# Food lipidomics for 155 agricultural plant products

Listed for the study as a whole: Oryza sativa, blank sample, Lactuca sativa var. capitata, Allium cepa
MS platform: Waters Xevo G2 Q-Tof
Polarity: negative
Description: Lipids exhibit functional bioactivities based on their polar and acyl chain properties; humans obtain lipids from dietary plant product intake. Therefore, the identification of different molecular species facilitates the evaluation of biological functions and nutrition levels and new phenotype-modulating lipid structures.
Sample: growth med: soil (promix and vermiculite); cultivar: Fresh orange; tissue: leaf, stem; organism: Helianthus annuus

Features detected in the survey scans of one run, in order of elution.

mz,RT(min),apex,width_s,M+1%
322.717,10.14,2.8e2,5,-
771.422,10.14,1.5e2,1,-
691.429,10.14,2.4e2,2,-
134.033,10.14,2.1e2,4,-
953.511,10.14,2.0e2,2,-
124.055,10.14,1.6e2,1,-
694.454,10.15,3.7e2,8,-
127.049,10.17,3.7e2,2,-
691.444,10.17,3.3e2,2,-
136.055,10.17,1.6e2,2,-
697.481,10.17,4.2e2,3,-
937.537,10.17,3.4e2,4,-
142.882,10.18,3.8e2,3,-
101.933,10.18,2.2e2,3,-
123.055,10.18,2.1e2,2,-
1030.864,10.18,1.6e2,2,-
756.444,10.19,3.3e2,2,-
197.808,10.19,2.4e2,2,-
699.496,10.19,2.1e2,2,-
109.042,10.20,5.3e2,1,-
157.932,10.20,1.5e2,4,-
696.468,10.21,4.9e2,3,-
673.473,10.21,2.8e2,4,-
756.459,10.21,1.5e2,2,-
144.879,10.21,2.3e2,2,-
320.717,10.22,2.5e2,9,-
109.041,10.23,7.0e2,3,-
123.061,10.23,2.0e2,2,-
669.445,10.24,6.6e2,3,-
144.882,10.24,2.9e2,3,-
694.463,10.24,2.6e2,1,-
106.041,10.24,2.1e2,5,-
699.515,10.25,2.0e2,2,-
137.032,10.25,1.5e2,2,-
691.435,10.26,5.2e2,5,-
734.466,10.26,2.5e2,1,-
127.052,10.26,2.3e2,1,-
120.057,10.26,1.8e2,3,-
187.941,10.28,2.4e2,3,-
673.472,10.28,1.9e2,1,-
696.478,10.28,6.4e2,2,-
938.557,10.28,2.5e2,2,-
159.977,10.28,2.2e2,2,-
148.052,10.29,1.7e2,2,-
692.439,10.29,2.1e2,2,-
952.535,10.29,1.7e2,1,-
771.397,10.29,1.7e2,3,-
699.491,10.29,1.6e2,3,-
101.934,10.30,2.7e2,2,-
734.456,10.31,2.6e2,2,-
669.449,10.31,7.3e2,3,-
694.462,10.32,6.9e2,3,-
938.516,10.32,1.7e2,3,-
953.541,10.32,1.7e2,2,-
231.929,10.33,3.9e2,1,-
187.945,10.33,1.6e2,2,-
937.535,10.33,4.6e2,3,-
673.487,10.33,2.6e2,2,-
670.452,10.33,2.3e2,2,-
124.052,10.33,3.0e2,1,-
699.515,10.33,2.7e2,1,-
952.506,10.33,1.8e2,4,-
672.468,10.34,7.0e2,2,-
127.049,10.34,2.4e2,4,-
739.460,10.35,2.2e2,2,-
142.880,10.35,3.3e2,2,-
1079.919,10.35,1.6e2,2,-
691.437,10.36,5.9e2,2,-
696.466,10.36,5.4e2,4,-
697.481,10.36,5.3e2,1,55
322.717,10.36,3.3e2,6,-
224.899,10.36,1.6e2,2,-
106.044,10.36,2.0e2,1,-
756.452,10.37,3.0e2,1,-
146.965,10.37,2.0e2,5,-
121.032,10.37,1.5e2,2,-
694.458,10.38,5.4e2,2,-
134.891,10.38,3.2e2,2,-
939.545,10.38,2.2e2,6,-
144.882,10.38,3.4e2,1,-
939.513,10.38,1.8e2,2,-
142.882,10.39,3.1e2,1,-
952.527,10.40,2.4e2,2,-
144.879,10.40,2.3e2,2,-
692.436,10.40,2.2e2,2,-
106.042,10.40,1.8e2,1,-
101.933,10.40,1.7e2,2,-
134.036,10.41,3.1e2,4,-
127.047,10.41,2.3e2,2,-
157.930,10.41,1.7e2,1,-
696.470,10.41,4.5e2,1,-
758.464,10.42,2.2e2,5,-
150.067,10.42,1.8e2,2,-
734.458,10.43,2.7e2,2,-
146.968,10.43,1.9e2,2,-
670.450,10.43,4.3e2,3,-
691.443,10.44,3.0e2,2,-
699.494,10.44,2.3e2,2,-
137.005,10.44,1.6e2,2,-
485.272,10.45,4.0e2,1,-
951.513,10.45,2.8e2,4,-
938.542,10.45,2.4e2,3,-
697.471,10.45,4.8e2,2,-
756.456,10.45,2.3e2,1,-
195.807,10.45,1.9e2,1,-
146.961,10.45,1.5e2,1,-
694.453,10.46,3.7e2,3,-
324.716,10.47,1.8e2,2,-
691.437,10.48,4.7e2,2,-
101.935,10.48,2.2e2,2,-
119.946,10.48,1.6e2,2,-
110.037,10.48,2.3e2,1,-
187.941,10.48,1.8e2,4,-
754.426,10.48,1.8e2,2,-
159.975,10.48,1.7e2,7,-
322.710,10.50,2.8e2,2,-
670.454,10.50,2.1e2,2,-
672.473,10.50,4.3e2,2,-
696.453,10.51,4.1e2,3,-
107.027,10.51,2.5e2,2,-
195.816,10.51,2.2e2,3,-
219.848,10.52,1.6e2,5,-
952.513,10.52,1.5e2,1,-
696.465,10.53,4.8e2,2,-
758.461,10.53,1.5e2,2,-
106.038,10.53,3.4e2,2,-
144.881,10.53,3.6e2,6,-
136.051,10.54,2.5e2,1,-
691.436,10.54,3.4e2,2,49
123.057,10.54,2.6e2,2,-
739.457,10.54,1.9e2,3,-
674.481,10.55,1.9e2,1,-
694.461,10.55,4.0e2,2,-
670.455,10.55,2.4e2,2,-
136.052,10.56,2.0e2,1,-
734.463,10.56,2.0e2,2,-
729.422,10.56,1.9e2,2,-
691.456,10.57,2.0e2,2,-
159.977,10.57,1.7e2,1,-
197.806,10.58,3.1e2,2,-
673.477,10.58,2.3e2,5,-
485.276,10.58,2.0e2,1,-
139.004,10.58,2.0e2,3,-
696.472,10.58,4.6e2,7,-
106.041,10.58,1.8e2,1,-
672.469,10.59,5.4e2,3,-
937.534,10.59,4.1e2,4,58
755.440,10.60,1.7e2,1,-
694.449,10.60,5.5e2,3,-
753.420,10.60,1.8e2,3,-
195.811,10.61,3.4e2,2,-
485.284,10.61,2.3e2,1,-
112.999,10.61,1.9e2,3,-
101.933,10.61,2.2e2,2,-
142.879,10.62,2.6e2,1,-
219.844,10.62,2.5e2,4,-
182.840,10.62,2.1e2,5,-
201.959,10.62,1.7e2,2,-
144.885,10.63,3.2e2,3,-
134.033,10.63,2.2e2,1,-
127.052,10.63,2.1e2,2,-
769.433,10.63,1.6e2,2,-
124.050,10.63,1.8e2,6,-
751.416,10.63,1.7e2,1,-
754.436,10.63,1.6e2,1,-
672.455,10.64,3.3e2,2,-
672.480,10.64,4.0e2,2,-
322.715,10.64,3.0e2,4,-
159.977,10.64,2.0e2,2,-
937.531,10.65,4.5e2,2,-
670.448,10.65,2.3e2,6,-
673.479,10.66,3.2e2,5,-
691.437,10.66,2.4e2,6,-
120.057,10.66,1.8e2,2,-
698.476,10.66,1.6e2,3,-
197.809,10.67,5.0e2,1,-
320.713,10.67,3.9e2,2,-
135.058,10.67,3.2e2,2,-
182.832,10.67,2.2e2,2,-
694.463,10.67,3.2e2,4,-
124.055,10.67,1.8e2,4,-
136.049,10.68,1.6e2,2,-
195.814,10.68,2.6e2,4,-
123.061,10.68,1.8e2,4,-
187.943,10.69,3.1e2,1,-
148.051,10.69,3.2e2,2,-
142.885,10.69,2.5e2,3,-
669.441,10.69,5.2e2,1,-
124.050,10.69,2.2e2,2,-
938.530,10.70,3.2e2,3,-
692.439,10.70,1.5e2,1,-
142.877,10.71,1.8e2,2,-
758.450,10.71,3.6e2,1,-
756.439,10.71,2.2e2,4,-
121.039,10.71,1.8e2,3,-
697.462,10.72,7.3e2,1,-
144.882,10.72,3.4e2,2,-
322.713,10.72,2.4e2,5,-
187.939,10.72,2.0e2,2,-
197.809,10.72,1.8e2,2,-
